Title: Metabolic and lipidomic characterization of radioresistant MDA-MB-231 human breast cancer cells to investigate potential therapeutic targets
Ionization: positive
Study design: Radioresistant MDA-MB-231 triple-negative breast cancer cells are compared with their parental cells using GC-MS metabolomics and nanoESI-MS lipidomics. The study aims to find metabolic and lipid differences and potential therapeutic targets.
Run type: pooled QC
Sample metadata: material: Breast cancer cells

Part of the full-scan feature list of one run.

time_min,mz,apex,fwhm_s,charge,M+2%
1.65,800.8,7.1e4,12,-,-
1.65,1012.2,9.6e4,3,-,-
1.65,786.1,6.6e4,5,-,-
1.66,1011.6,1.1e5,1,-,-
1.66,1013.8,3.7e4,5,-,-
1.66,760.7,8.6e4,1,-,-
1.66,803.2,9.9e4,10,-,-
1.66,800.3,4.7e4,10,-,-
1.67,758.6,4.5e4,7,-,-
1.67,594.7,3.9e4,8,-,-
1.67,786.7,1.2e5,2,-,-
1.67,1010.6,6.5e4,3,-,-
1.67,610.7,3.8e4,11,1,-
1.68,801.9,6.1e4,9,-,-
1.68,720.4,4.2e4,7,-,-
1.68,734.6,3.8e4,2,-,-
1.68,804.0,4.5e4,1,-,-
1.68,733.6,4.0e4,5,-,-
1.68,818.5,4.1e4,3,-,-
1.69,1013.0,5.5e4,4,-,-
1.69,758.6,4.4e4,12,-,-
1.69,787.3,1.2e5,6,-,-
1.69,506.6,1.6e5,8,1,-
1.69,802.8,1.0e5,11,-,-
1.70,1011.8,9.4e4,1,1,-
1.70,732.6,6.2e4,4,-,-
1.70,746.5,3.8e4,10,1,-
1.70,820.1,4.6e4,3,-,-
1.70,611.0,3.8e4,9,-,-
1.70,818.5,4.2e4,1,-,-
1.71,563.1,4.7e4,7,-,-
1.71,804.1,5.6e4,10,-,-
1.71,733.5,3.7e4,6,-,-
1.71,1011.1,1.1e5,1,-,-
1.71,761.9,4.6e4,2,-,-
1.72,803.3,7.6e4,1,-,-
1.72,800.7,7.0e4,11,-,-
1.72,761.4,5.9e4,10,-,-
1.72,758.7,3.7e4,15,-,-
1.72,594.9,4.3e4,6,-,-
1.72,532.1,3.9e4,5,-,-
1.73,1012.3,8.9e4,5,-,-
1.73,1010.7,7.5e4,1,-,-
1.73,819.1,5.8e4,6,-,-
1.73,594.8,3.9e4,7,-,-
1.73,803.5,7.9e4,2,-,-
1.74,1011.4,1.3e5,9,-,-
1.74,787.9,1.0e5,13,-,-
1.74,761.6,6.8e4,3,-,-
1.74,1011.4,1.3e5,2,-,-
1.74,788.2,8.1e4,6,-,-
1.74,1012.1,7.6e4,1,-,-
1.74,800.9,6.1e4,1,-,-
1.75,784.6,4.6e4,8,-,-
1.75,803.0,1.0e5,16,1,-
1.75,759.8,3.9e4,4,-,-
1.75,1010.5,6.7e4,1,-,-
1.75,732.5,5.4e4,4,-,-
1.75,720.4,4.7e4,6,-,-
1.76,803.5,7.3e4,4,-,-
1.76,1013.2,6.1e4,12,-,-
1.77,507.6,6.4e4,6,-,-
1.77,563.3,4.1e4,1,-,-
1.77,611.2,3.7e4,6,-,-
1.77,786.7,1.2e5,4,-,-
1.77,1012.1,1.2e5,8,-,-
1.77,788.3,7.6e4,4,-,-
1.77,1010.4,5.2e4,10,-,-
1.78,802.2,5.8e4,9,-,-
1.78,608.8,3.7e4,10,-,-
1.78,608.7,4.0e4,15,-,-
1.78,1011.3,1.3e5,3,1,-
1.78,579.2,4.0e4,2,-,-
1.79,819.3,6.2e4,7,-,-
1.79,819.5,4.0e4,1,-,-
1.79,787.3,1.1e5,3,-,-
1.79,802.5,7.4e4,5,-,-
1.79,734.5,3.9e4,6,-,-
1.79,1009.3,3.9e4,6,-,-
1.79,785.9,4.5e4,2,-,-
1.80,789.5,3.7e4,6,1,-
1.80,760.7,9.0e4,2,-,-
1.80,732.6,5.4e4,4,-,-
1.80,594.9,4.7e4,8,-,-
1.80,563.3,4.6e4,1,-,-
1.80,1010.8,8.3e4,2,-,-
1.81,787.9,9.5e4,14,-,-
1.81,760.5,1.1e5,15,1,-
1.81,800.1,4.0e4,5,-,-
1.81,789.0,5.4e4,4,-,-
1.82,1013.8,4.4e4,3,1,-
1.82,784.6,3.9e4,4,-,-
1.82,532.1,3.9e4,5,-,-
1.83,610.9,3.9e4,3,-,-
1.83,1012.4,9.2e4,9,-,-
1.83,804.7,3.8e4,5,-,-
1.83,507.6,6.3e4,4,-,-
1.83,732.5,5.6e4,3,-,-
1.84,758.5,5.0e4,11,-,-
1.85,803.4,8.2e4,4,-,-
1.85,1013.3,5.5e4,9,1,-
1.85,801.2,7.6e4,7,-,-
1.85,1011.3,1.2e5,7,-,-
1.85,801.0,7.4e4,19,-,-
1.85,611.0,4.0e4,2,-,-
1.85,758.3,3.9e4,5,-,-
1.85,799.8,3.7e4,3,-,-
1.85,786.6,1.2e5,4,-,-
1.85,818.6,5.3e4,4,-,-
1.85,785.7,4.0e4,3,-,-
1.85,762.0,4.0e4,1,-,-
1.85,734.5,3.9e4,5,-,-
1.86,563.3,4.5e4,3,-,-
1.86,785.1,4.0e4,15,-,-
1.86,819.0,5.7e4,7,-,-
1.86,817.1,3.8e4,6,-,-
1.87,1011.6,1.1e5,3,-,-
1.87,789.2,5.0e4,9,-,-
1.87,787.1,1.3e5,5,-,-
1.87,507.3,5.0e4,1,-,-
1.87,761.1,4.8e4,1,-,-
1.87,1010.6,6.9e4,2,-,-
1.87,720.3,4.4e4,8,-,-
1.87,788.6,6.4e4,4,-,-
1.87,760.1,5.9e4,1,-,-
1.88,819.5,4.9e4,5,-,-
1.88,507.6,6.9e4,7,-,-
1.88,578.8,3.6e4,5,-,-
1.89,1011.5,1.2e5,4,-,-
1.89,802.7,7.6e4,2,-,-
1.89,563.1,5.2e4,10,-,-
1.89,820.1,4.6e4,6,-,-
1.89,732.5,5.7e4,6,1,-
1.89,594.8,4.3e4,10,-,-
1.89,787.7,1.0e5,7,-,-
1.90,800.3,4.9e4,2,-,-
1.90,761.6,5.2e4,3,-,-
1.90,800.8,7.9e4,5,-,-
1.91,563.1,4.5e4,4,-,-
1.91,804.5,4.3e4,2,-,-
1.91,1012.4,9.6e4,4,-,-
1.91,820.0,4.2e4,8,1,-
1.91,786.1,7.2e4,5,-,-
1.92,1013.0,4.9e4,1,-,-
1.92,1010.9,9.0e4,1,-,-
1.92,1010.4,3.9e4,2,-,-
1.93,1011.3,1.1e5,3,-,-
1.93,732.7,5.2e4,2,-,-
1.93,804.0,6.5e4,12,-,-
1.93,803.8,4.8e4,2,-,-
1.94,720.6,3.7e4,1,-,-
1.94,761.6,6.0e4,4,-,-
1.94,788.8,5.6e4,6,-,-
1.95,1011.6,1.1e5,1,-,-
1.95,801.1,6.2e4,1,-,-
1.95,1013.8,4.3e4,3,-,-
1.96,787.1,1.3e5,2,1,-
1.96,761.7,4.6e4,1,-,-
1.96,611.0,3.8e4,5,-,-
1.97,821.3,3.7e4,4,-,-
